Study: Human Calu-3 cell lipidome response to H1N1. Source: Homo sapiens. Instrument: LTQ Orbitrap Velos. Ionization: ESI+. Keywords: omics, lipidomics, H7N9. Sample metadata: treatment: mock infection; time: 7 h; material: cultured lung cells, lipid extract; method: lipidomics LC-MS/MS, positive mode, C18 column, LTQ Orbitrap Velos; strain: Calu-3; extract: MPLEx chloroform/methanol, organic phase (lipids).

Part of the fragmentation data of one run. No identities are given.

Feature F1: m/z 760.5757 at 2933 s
major: 184.040 575.560 742.691. minor: 619.569 699.600 702.379.

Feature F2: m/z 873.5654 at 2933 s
major: 184.071 185.073 264.264 613.540. minor: 167.075 199.825 222.012 263.000 283.015 316.271 343.258 448.111 564.176 587.321 737.049 766.193 778.776.

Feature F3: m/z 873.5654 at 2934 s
major: 611.552 612.750 613.658 688.716 813.655 855.684. minor: 184.005 511.470 587.408 687.621 690.361 699.676 711.632 775.496 814.797 856.749.

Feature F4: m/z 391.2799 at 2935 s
major: 113.088 195.222 261.104 279.114 325.382. minor: 285.345 288.190.

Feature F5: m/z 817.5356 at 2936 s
major: 184.071 185.074 219.171.

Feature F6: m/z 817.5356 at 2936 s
major: 184.074 219.227 220.070 447.176 470.149 492.265 526.432 576.378 615.379 632.656 635.409 677.623 688.541 697.769 699.604 716.371 719.570 743.538 744.422 745.023 755.535 757.641 758.499 772.677 773.670 790.547 799.750 808.785.

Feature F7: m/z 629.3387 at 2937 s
major: 133.056 145.083 187.207 247.268 271.241 276.261 289.158 291.154 298.318 302.314 305.294 314.352 315.267 339.296 340.306 346.253 371.296 554.591 571.675 586.188 611.559 620.763. minor: 173.036 215.069 329.137 341.309 593.395 595.506.

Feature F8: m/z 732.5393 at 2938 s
major: 184.010 185.139. minor: 325.231 326.327 534.412 610.471 672.682 673.632.

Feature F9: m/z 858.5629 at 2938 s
major: 184.004 283.021 601.700 673.632 757.630 771.578 798.717 799.586 822.333 840.724 841.608. minor: 186.157 415.236 537.438 551.481 575.417 577.927 578.564 594.359 602.426 670.678 718.801 796.796 797.908 800.748 814.741.

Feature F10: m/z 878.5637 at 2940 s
major: 184.006 300.856 520.201 612.653 679.452 791.536 807.375 819.682 821.022 822.569 843.790 860.610 861.726 869.474. minor: 285.856 356.012 503.547 537.603 577.688 582.154 634.622 673.682 706.364 737.780 806.591 835.497 840.488 843.181.

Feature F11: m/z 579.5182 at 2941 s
major: 95.085 96.088 97.100 98.103 109.100 110.103 111.116 121.100 122.103 123.115 124.119 135.115 136.118 137.131 149.131 239.234 240.237 265.249 266.253 579.518. minor: 93.069 107.084 150.134 151.146 163.146 165.162 247.238 248.242.

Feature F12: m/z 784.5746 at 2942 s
major: 184.013 436.396 437.389 643.556 725.575 728.531 766.624 769.635. minor: 185.040 219.135 482.440 564.573 565.432 566.401 599.811 601.575 741.531 767.461.

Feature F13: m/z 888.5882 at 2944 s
major: 241.164 287.053 537.525 592.522 607.172 608.559 618.605 625.791 627.651 628.627 629.700 640.671 661.266 704.606 754.770 787.792 804.666 829.142 830.300 831.775 834.526 846.525 855.025 857.685 860.532 861.859 871.635 872.592.

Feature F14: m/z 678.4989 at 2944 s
major: 184.078 497.522 589.484 606.534 619.605 634.691 666.131 669.172. minor: 340.392 491.250 660.392.

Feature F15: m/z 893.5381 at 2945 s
major: 282.948 611.544 633.537 651.543.

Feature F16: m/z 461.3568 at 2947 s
major: 85.088 99.091 141.145 155.062 289.121 303.135 307.148 321.196. minor: 113.128 443.416.

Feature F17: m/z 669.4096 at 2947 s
major: 203.258 283.248 311.342 445.476 523.474 549.747 611.526 613.327 651.314. minor: 312.915 407.716 411.504 623.722.

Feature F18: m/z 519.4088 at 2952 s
major: 250.284 262.219 263.248 270.029 285.352 311.174 329.391 371.432 392.206 393.356 406.262 413.287 445.470 449.077 483.296 501.482 502.126 503.047 504.406. minor: 123.130 327.132 337.221 389.299 407.364 412.214 446.474 457.199 487.526.

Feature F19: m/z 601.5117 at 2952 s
major: 91.053 93.069 95.084 97.100 107.084 109.100 119.084 121.100 123.115 135.115 205.192 313.270 341.300 601.510. minor: 97.064 105.069 131.084 133.099 137.130 145.100 149.130 159.114 173.130 177.161 239.233 257.244 271.238 367.279.

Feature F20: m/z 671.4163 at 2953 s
major: 183.959 266.222 527.656 611.527 612.336 613.100 615.160 636.770 652.707 653.826 654.547. minor: 194.152 299.159 312.376 313.314 366.288 386.183 443.152 496.498 498.268 551.708 567.682 630.360 641.664.

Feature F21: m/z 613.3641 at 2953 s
major: 500.236 501.240 557.301. minor: 444.174 445.178 499.233 556.298 613.364.

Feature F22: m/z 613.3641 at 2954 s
major: 501.368 556.197 557.421. minor: 327.350 500.189.

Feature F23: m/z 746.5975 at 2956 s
major: 183.977 185.036 727.927 729.370. minor: 478.335 605.737 686.522 687.450.

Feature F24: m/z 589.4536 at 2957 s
major: 313.220 327.346. minor: 259.238 290.341 307.259 325.259 333.267 571.586.

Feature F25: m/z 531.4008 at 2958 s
major: 273.204 291.218 345.241 457.220 513.472. minor: 185.174 270.204 290.291 297.263 451.278 497.465.

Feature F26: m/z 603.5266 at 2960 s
major: 93.069 95.084 97.100 107.084 109.100 111.115 121.100 123.115 135.115 149.130. minor: 97.064 111.079 113.095 137.131 151.146 163.146 165.162 247.239 265.249.

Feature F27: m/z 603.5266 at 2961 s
major: 247.228 265.207 314.332 321.354 529.532. minor: 135.110 149.129 303.252 313.331 315.359 319.299 585.577.

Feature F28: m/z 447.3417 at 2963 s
major: 141.092 148.984 289.162 307.232. minor: 288.278.

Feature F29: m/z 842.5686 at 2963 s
major: 183.998 293.878 309.179 323.337 463.443 536.528 603.355 622.500 624.189 634.599 657.564 659.666 683.561 684.687 690.540 712.558 738.544 754.625 783.437 806.669 822.755 824.708 825.692. minor: 477.325 490.505 560.194 643.521 814.534.

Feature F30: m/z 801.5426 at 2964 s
major: 184.058 185.133 191.903 219.151 312.129 463.299 481.469 489.652 523.426 532.604 561.710 602.820 619.725 627.517 633.545 703.500 707.720 724.468 728.472 741.535 742.440 766.728 783.630 784.543. minor: 432.362 583.321 618.409 745.579.

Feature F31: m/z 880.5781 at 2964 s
major: 184.071 286.987.

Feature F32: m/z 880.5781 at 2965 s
major: 184.078 286.987 625.440 821.647 862.699. minor: 603.523 820.626 822.685 863.635.

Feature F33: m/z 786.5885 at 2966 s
major: 184.038 601.565 768.653. minor: 727.556.

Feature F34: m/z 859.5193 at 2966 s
major: 184.071 283.015 284.019 578.515. minor: 264.265.

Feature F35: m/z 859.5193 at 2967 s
major: 282.976 283.956 518.671 536.617 578.527 600.611. minor: 577.575 599.574 618.589.

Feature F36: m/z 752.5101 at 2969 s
major: 146.980 184.071 547.464 569.446 693.437 752.507.

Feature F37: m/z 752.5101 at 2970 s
major: 569.483 570.514 693.507 694.514.

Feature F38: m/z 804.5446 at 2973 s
major: 183.996 745.576. minor: 494.326 619.588 621.690 786.061 786.791.

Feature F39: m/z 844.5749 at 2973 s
major: 184.071 252.265 264.265 282.275. minor: 502.490 504.506 520.502.

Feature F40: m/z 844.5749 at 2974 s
major: 183.967 264.284 490.535 502.467 520.600 659.722 682.546 785.475 826.584. minor: 489.418 562.563 564.296 602.517 746.643 786.838 800.733.

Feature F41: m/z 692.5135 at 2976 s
major: 184.053 674.551. minor: 185.145 354.232 440.404 535.471 569.586 675.539.

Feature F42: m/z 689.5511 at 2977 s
major: 169.080 183.977 195.212 247.207 265.322 352.258 408.403 461.353 615.629 632.850 633.523 634.830 671.537 678.886.

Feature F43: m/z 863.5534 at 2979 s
major: 466.304 479.447 482.536 509.504 518.570 519.633 521.637 537.606 538.752 539.613 578.330 581.415 599.326 603.683 719.531 720.389 750.879 765.810 773.612 804.642 805.337 831.598 844.861 845.755 846.566 854.159. minor: 503.584 829.716.

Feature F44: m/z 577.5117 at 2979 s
major: 95.084 97.100 109.100 111.115 121.100 123.115 135.115 137.131 239.234 265.249 577.511. minor: 93.069 107.084 125.131 149.130 151.146 153.125 163.146 165.161 219.208 237.218 247.239.

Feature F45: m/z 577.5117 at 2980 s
major: 135.125 237.168 239.241 247.278 265.196 267.288 321.315 503.540. minor: 123.082 137.099 149.172 151.121 165.207 219.199 221.197 266.261 293.283 297.253 521.501 559.513 560.444 569.006.

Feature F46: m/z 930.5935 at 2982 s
major: 226.909 287.035 470.341 484.684 648.325 649.556 650.508 660.384 667.599 700.678 737.510 746.780 747.522 754.688 758.736 770.869 772.574 783.765 796.290 801.623 870.541 874.625 884.103 886.720 894.498 912.364 912.973 913.804.

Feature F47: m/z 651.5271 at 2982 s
major: 91.053 93.069 95.084 97.100 105.069 107.084 109.100 111.116 117.068 119.084 121.100 123.115 129.068 131.084 133.099 135.115 143.084 145.099 147.115 157.099 159.115 173.130 184.071 185.074 201.161 267.265 341.300 651.525.

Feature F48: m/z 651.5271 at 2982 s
major: 169.044 197.193 213.193 341.311 367.301. minor: 145.123 157.177 171.121 181.161 183.142 199.191 209.171 219.130 225.107 239.245 245.201 267.163 283.201 293.184 325.290 528.128.

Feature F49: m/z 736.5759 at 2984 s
major: 183.993 482.343 483.461. minor: 464.338 678.583.

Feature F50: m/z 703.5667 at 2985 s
major: 183.983 685.660. minor: 220.181 353.251 504.472 563.163 605.794 618.275 662.230 686.451.

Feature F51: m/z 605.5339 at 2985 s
major: 95.084 265.249 266.253 605.534. minor: 93.069 96.088 97.100 98.104 107.084 109.100 110.103 111.116 112.119 121.100 122.103 123.115 124.118 135.115 136.118 137.131 149.131 150.134 163.146 165.161 247.239 248.242 249.245 267.255.
